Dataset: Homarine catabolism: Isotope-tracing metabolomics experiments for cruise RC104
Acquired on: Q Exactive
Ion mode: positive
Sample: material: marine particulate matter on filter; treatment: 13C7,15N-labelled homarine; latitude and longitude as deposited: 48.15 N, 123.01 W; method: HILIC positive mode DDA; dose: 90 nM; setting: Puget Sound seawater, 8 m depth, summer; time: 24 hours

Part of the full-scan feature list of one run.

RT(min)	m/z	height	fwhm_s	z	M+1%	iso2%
2.31	391.2087	2.8e4	19	-	-	-
2.31	351.2163	2.5e4	17	-	-	-
2.31	329.1204	2.4e4	7	-	-	-
2.31	336.1916	2.3e4	17	-	-	-
2.31	386.2018	2.2e4	10	-	-	-
2.31	324.1893	1.6e4	10	-	-	-
2.31	137.0709	1.1e4	21	-	-	-
2.33	324.1651	6.2e4	11	-	-	-
2.33	155.1066	3.8e4	14	-	-	-
2.33	403.2548	3.1e4	11	-	-	-
2.33	444.2815	2.3e4	10	-	-	-
2.33	328.2228	2.2e4	13	-	-	-
2.33	281.0987	1.6e4	7	-	-	-
2.33	474.2921	1.5e4	6	-	-	-
2.33	225.1120	1.0e4	16	-	-	-
2.33	74.0607	9.8e3	9	-	-	-
2.36	249.1267	7.3e4	8	-	-	-
2.36	373.2444	4.5e4	12	-	-	-
2.36	288.1440	3.7e4	9	-	-	-
2.36	279.1350	1.9e4	9	-	-	-
2.36	222.1335	1.8e4	7	-	-	-
2.36	339.1646	1.7e4	6	-	-	-
2.36	350.1807	1.3e4	11	-	-	-
2.38	316.2117	7.7e4	8	-	-	-
2.38	359.2288	7.4e4	7	-	-	-
2.38	264.1442	7.1e4	7	-	-	-
2.38	288.1915	6.3e4	9	-	-	-
2.38	211.0965	5.4e4	7	-	-	-
2.38	342.1757	4.9e4	8	-	-	-
2.38	329.1493	4.4e4	7	-	-	-
2.38	389.2392	3.4e4	7	-	-	-
2.38	366.2024	3.0e4	15	-	-	-
2.38	216.1594	2.6e4	7	-	-	-
2.38	199.0401	2.6e4	8	-	-	-
2.38	433.2580	2.3e4	5	-	-	-
2.38	153.0546	2.3e4	5	-	-	-
2.38	408.2378	2.2e4	7	-	-	-
2.38	393.2128	2.0e4	9	-	-	-
2.38	205.1223	1.9e4	8	-	-	-
2.38	231.0862	1.9e4	10	-	-	-
2.38	245.1495	1.7e4	7	-	-	-
2.38	198.1125	1.6e4	15	-	-	-
2.38	304.1752	1.6e4	39	-	-	-
2.38	244.1542	1.5e4	21	-	-	-
2.38	193.1335	1.5e4	28	-	-	-
2.38	458.2381	1.3e4	11	-	-	-
2.38	141.0909	1.3e4	11	-	-	-
2.38	126.0914	1.0e4	17	-	-	-
2.40	120.0810	7.9e4	8	-	-	-
2.40	402.2484	7.6e4	7	-	-	-
2.40	374.2171	6.0e4	5	-	-	-
2.40	199.0965	5.8e4	7	-	-	-
2.40	308.2065	5.8e4	4	-	-	-
2.40	426.1966	5.7e4	5	-	-	-
2.40	318.2021	5.1e4	7	-	-	-
2.40	410.2019	5.0e4	7	-	-	-
2.40	358.2222	4.8e4	15	-	-	-
2.40	274.1760	4.7e4	5	-	-	-
2.40	400.2327	4.7e4	47	-	-	-
2.40	196.1543	4.5e4	7	-	-	-
2.40	382.1704	4.4e4	5	-	-	-
2.40	416.2277	4.4e4	8	-	-	-
2.40	331.1901	4.3e4	5	-	-	-
2.40	430.2799	4.2e4	11	-	-	-
2.40	326.1807	4.1e4	8	-	-	-
2.40	358.2069	4.0e4	5	-	-	-
2.40	394.2587	4.0e4	5	-	-	-
2.40	478.3161	3.8e4	7	-	-	-
2.40	444.2590	3.8e4	9	-	-	-
2.40	310.1495	3.8e4	7	-	-	-
2.40	360.2378	3.7e4	11	-	-	-
2.40	294.1544	3.7e4	8	-	-	-
2.40	450.2848	3.6e4	8	-	-	-
2.40	116.0708	3.6e4	8	-	-	-
2.40	278.1597	3.6e4	8	-	-	-
2.40	460.2765	3.4e4	9	-	-	-
2.40	300.1916	3.4e4	7	-	-	-
2.40	166.0862	3.4e4	9	-	-	-
2.40	256.1654	3.3e4	8	-	-	-
2.40	388.2690	3.2e4	5	-	-	-
2.40	129.1023	3.2e4	20	-	-	-
2.40	438.2332	3.2e4	7	-	-	-
2.40	169.0859	3.1e4	7	-	-	-
2.40	418.2433	3.0e4	7	-	-	-
2.40	370.1704	3.0e4	5	-	-	-
2.40	430.2661	3.0e4	7	-	-	-
2.40	365.1953	3.0e4	5	-	-	-
2.40	86.0970	2.9e4	17	-	-	-
2.40	139.0753	2.9e4	7	-	-	-
2.40	354.1756	2.9e4	4	-	-	-
2.40	204.1230	2.8e4	4	-	-	-
2.40	446.2747	2.8e4	5	-	-	-
2.40	186.1124	2.7e4	8	-	-	-
2.40	304.1654	2.6e4	9	-	-	-
2.40	362.2535	2.5e4	7	-	-	-
2.40	352.1867	2.5e4	7	-	-	-
2.40	344.2066	2.5e4	11	-	-	-
2.40	232.1543	2.5e4	14	-	-	-
2.40	274.1648	2.4e4	7	-	-	-
2.40	346.1857	2.4e4	8	-	-	-
